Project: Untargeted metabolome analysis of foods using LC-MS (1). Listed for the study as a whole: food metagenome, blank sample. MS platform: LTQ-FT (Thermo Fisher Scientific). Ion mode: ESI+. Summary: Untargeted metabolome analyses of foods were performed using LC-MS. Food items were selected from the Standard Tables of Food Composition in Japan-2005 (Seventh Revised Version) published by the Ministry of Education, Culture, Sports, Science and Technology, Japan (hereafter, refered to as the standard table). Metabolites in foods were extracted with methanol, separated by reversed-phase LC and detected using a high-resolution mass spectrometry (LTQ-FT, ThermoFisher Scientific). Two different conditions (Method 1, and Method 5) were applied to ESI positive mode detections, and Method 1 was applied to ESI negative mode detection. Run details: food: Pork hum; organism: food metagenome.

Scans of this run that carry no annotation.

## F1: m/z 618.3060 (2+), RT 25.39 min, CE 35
{"mz_values": [664.2755, 859.6163, 609.9606, 552.3980, 593.4135, 591.1913, 523.8997, 588.2204, 690.4323, 813.2856, 697.6412, 601.5234, 947.5627, 725.0291, 493.9512, 672.2504, 767.6067, 678.4099, 524.5975, 504.3260, 857.1686, 600.7718], "intensity_values": [100, 82, 73, 60, 53, 52, 49, 48, 42, 42, 41, 40, 38, 37, 37, 28, 26, 24, 23, 20, 20, 19]}

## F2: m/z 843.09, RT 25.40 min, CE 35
{"mz_values": [798.9099, 771.5452, 568.4396, 346.8928, 739.6296, 671.9940, 698.2413, 820.6153], "intensity_values": [100, 35, 34, 32, 27, 16, 13, 12]}

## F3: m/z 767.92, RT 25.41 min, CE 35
{"mz_values": [753.5417, 711.4352, 668.1107, 750.1765, 624.8616, 741.4546, 543.2968, 730.5136, 757.1047, 705.1468, 578.0509, 656.3386, 655.4968, 622.2990, 535.2212, 606.2844, 747.5651, 754.3801, 748.8561, 590.8715, 710.6316, 374.2948], "intensity_values": [100, 59, 52, 40, 39, 26, 26, 25, 22, 19, 17, 16, 15, 15, 13, 12, 10, 10, 9, 9, 8, 8]}

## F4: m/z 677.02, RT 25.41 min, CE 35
{"mz_values": [643.4091, 529.7089, 587.1031, 544.3680, 342.1998, 462.3415, 525.7093, 655.1789], "intensity_values": [100, 71, 64, 43, 29, 18, 17, 9]}

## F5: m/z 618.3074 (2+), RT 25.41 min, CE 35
{"mz_values": [524.1188, 690.9465, 552.8270, 832.8604, 835.7532, 597.3282, 775.3459, 541.9880, 650.3165, 514.9806, 811.5701, 1081.9634, 475.0473, 686.6105, 991.1682, 947.6789, 609.9190, 502.6895, 1082.6168, 474.2324, 971.8125, 1046.6538], "intensity_values": [100, 91, 66, 55, 49, 48, 45, 38, 32, 32, 31, 28, 26, 26, 19, 19, 17, 15, 15, 11, 10, 9]}

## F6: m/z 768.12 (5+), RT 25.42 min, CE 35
{"mz_values": [1974.4972, 1964.8854, 1972.1189, 1979.1171, 1994.9413, 1927.4288, 1997.5948, 1962.3977, 789.2416, 1990.7869, 1955.3353, 1895.7864, 1983.0457, 1968.4417, 1897.7352, 1934.6169, 1874.3660, 753.4120, 1905.1737, 1912.6100, 710.7289, 1871.9552], "intensity_values": [100, 74, 30, 13, 13, 12, 10, 9, 9, 8, 7, 7, 7, 7, 6, 6, 6, 5, 5, 4, 4, 4]}

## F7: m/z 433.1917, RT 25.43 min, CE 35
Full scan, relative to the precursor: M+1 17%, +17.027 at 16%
{"mz_values": [263.0914, 286.1854, 415.2065, 424.0342, 245.1982, 402.2915, 334.7454, 333.7831, 170.8244, 339.8266, 381.1593, 386.9971, 380.3214, 147.9678, 412.0003, 403.1200, 227.0516, 278.3174, 294.6995, 300.3107, 396.8287, 344.3037], "intensity_values": [100, 32, 31, 11, 11, 7, 7, 6, 6, 6, 6, 5, 5, 5, 3, 3, 3, 2, 2, 1, 1, 1]}

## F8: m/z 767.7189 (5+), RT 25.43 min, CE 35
{"mz_values": [1984.8512, 1989.3795, 1998.2479, 1992.7325, 1944.4192, 1999.4050, 1903.2932, 1919.7616, 1995.1478, 1827.1664, 789.2318, 1986.8561, 1979.4056, 917.6754, 1957.1580, 1975.9978, 753.3755, 1926.7548, 1895.7576, 1855.4584, 668.1124, 1960.8385], "intensity_values": [100, 89, 85, 80, 66, 66, 63, 60, 56, 42, 40, 30, 29, 27, 26, 23, 23, 21, 19, 18, 14, 14]}

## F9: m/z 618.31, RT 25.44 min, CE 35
{"mz_values": [576.8842, 609.9683, 528.7170, 523.8985, 552.3096, 402.0446, 439.1928, 609.2554, 553.1247, 597.6701, 510.0616, 573.9667, 489.9325, 538.4185, 449.1244, 520.1021, 594.2483, 515.3640, 600.3392, 541.4882, 551.2565, 535.2386], "intensity_values": [100, 68, 27, 25, 25, 23, 20, 20, 19, 19, 18, 18, 16, 16, 16, 16, 14, 14, 11, 10, 10, 9]}

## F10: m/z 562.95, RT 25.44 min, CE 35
{"mz_values": [542.1224, 545.6730, 544.5384, 550.2241, 429.2737, 499.4484, 512.2215, 518.2950, 240.1492, 551.3325, 449.6681, 326.1226, 457.3701, 554.4427, 520.6240, 454.6978, 530.8862, 483.0095, 526.6463, 428.1476, 509.9084, 486.8958], "intensity_values": [100, 77, 57, 47, 35, 34, 34, 28, 22, 21, 21, 20, 20, 19, 19, 18, 18, 16, 16, 16, 12, 12]}

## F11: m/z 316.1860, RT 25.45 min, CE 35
{"mz_values": [198.9462, 298.1953, 215.1434, 171.1192, 203.0869, 272.1996, 211.0394, 299.2068, 181.1145, 227.0322, 270.0094, 285.8793, 183.1684, 229.2357, 213.1288, 155.1410, 254.1484, 177.1954, 116.0707, 187.0905, 118.0942, 172.0331], "intensity_values": [100, 74, 51, 32, 31, 31, 23, 9, 7, 6, 5, 5, 5, 5, 3, 3, 3, 2, 2, 2, 2, 2]}

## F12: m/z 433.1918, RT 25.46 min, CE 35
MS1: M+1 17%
{"mz_values": [263.1130, 286.0615, 415.2945, 245.1582, 411.9569, 402.0236, 170.9325, 380.3795, 426.6657, 395.2493, 424.1419, 334.1724, 396.9887, 407.3176, 299.3589, 423.3178, 339.9017, 383.4462, 227.9753, 412.7287, 247.2318, 202.9809], "intensity_values": [100, 33, 29, 8, 5, 4, 4, 4, 3, 3, 3, 3, 3, 2, 2, 2, 2, 1, 1, 1, 1, 1]}
